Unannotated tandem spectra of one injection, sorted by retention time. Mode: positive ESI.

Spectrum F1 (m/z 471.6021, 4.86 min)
ProductMz             relative abundance
-------------------------------------------
98.975                66.65
143.003               35.23
186.011               25.78
227.928               29.57
263.134               100.00
321.691               25.15
339.181               66.02
413.977               25.15
443.801               28.93
455.986               27.05

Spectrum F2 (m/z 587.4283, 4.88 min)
ProductMz             relative abundance
-------------------------------------------
179.101               2.79
213.115               3.88
302.202               15.45
302.702               4.83
305.209               100.00
306.213               20.61
443.312               12.66
443.814               5.79
444.313               2.44

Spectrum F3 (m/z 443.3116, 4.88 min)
ProductMz             relative abundance
-------------------------------------------
124.028               9.13
170.095               13.62
179.103               17.22
213.114               11.36
263.130               7.79
302.201               100.00
302.702               49.58
303.205               6.42
322.712               4.27
443.307               17.37

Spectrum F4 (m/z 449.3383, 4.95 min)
ProductMz             relative abundance
-------------------------------------------
95.058                7.11
113.070               12.78
204.947               3.07
305.255               2.69
389.321               11.15
390.318               8.17
432.328               2.79
436.833               3.07
447.291               3.17
449.336               100.00

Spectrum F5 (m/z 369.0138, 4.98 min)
ProductMz             relative abundance
-------------------------------------------
81.068                22.89
217.121               19.40
228.087               18.91
229.937               19.90
232.922               23.39
250.253               100.00
251.264               32.84
320.096               19.40
348.999               33.84
367.245               28.37

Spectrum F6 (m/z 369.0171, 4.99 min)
ProductMz             relative abundance
-------------------------------------------
85.030                10.84
95.084                11.58
191.855               14.28
210.220               14.78
229.923               17.98
247.934               18.71
250.254               100.00
251.260               28.56
269.941               11.33
358.145               11.33

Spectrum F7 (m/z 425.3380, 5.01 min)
ProductMz             relative abundance
-------------------------------------------
99.987                4.60
113.070               12.03
113.088               4.24
285.238               4.36
313.206               4.95
329.164               4.24
331.218               6.60
365.313               4.36
422.117               4.24
425.337               100.00

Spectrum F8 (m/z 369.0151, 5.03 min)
ProductMz             relative abundance
-------------------------------------------
85.025                32.01
147.117               18.99
210.219               24.50
229.921               23.00
247.933               22.00
250.253               22.50
271.930               30.00
300.002               18.99
305.159               20.50
367.241               100.00

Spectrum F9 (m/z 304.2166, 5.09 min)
ProductMz             relative abundance
-------------------------------------------
98.975                5.50
115.008               5.02
162.102               5.26
171.106               6.22
180.108               19.86
189.118               5.50
249.224               4.90
283.151               5.86
295.720               6.58
304.217               100.00

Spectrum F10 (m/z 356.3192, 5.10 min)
ProductMz             relative abundance
-------------------------------------------
95.085                12.98
183.019               8.11
223.092               7.84
238.255               100.00
239.252               17.83
287.989               11.08
297.009               7.30
299.223               7.03
311.185               6.76
327.196               8.65

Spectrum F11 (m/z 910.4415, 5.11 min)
ProductMz             relative abundance
-------------------------------------------
140.069               19.85
299.256               47.07
300.264               33.84
518.282               46.31
519.294               14.76
548.316               10.94
566.318               14.25
764.393               10.43
892.438               15.53
910.437               100.00

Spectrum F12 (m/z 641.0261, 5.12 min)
ProductMz             relative abundance
-------------------------------------------
125.990               53.94
151.112               47.60
160.996               50.77
359.248               61.89
416.977               53.94
518.014               60.31
532.542               50.77
579.366               72.97
602.027               100.00
603.025               55.54

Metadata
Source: Homo sapiens
Acquired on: impact
Method: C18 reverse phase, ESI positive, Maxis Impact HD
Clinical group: healthy
Extract: ethanol-water (9:1)
Material: feces
Time: day 6
Data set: Malawi Legume Study
Tags: Stool, metabolomics
MassIVE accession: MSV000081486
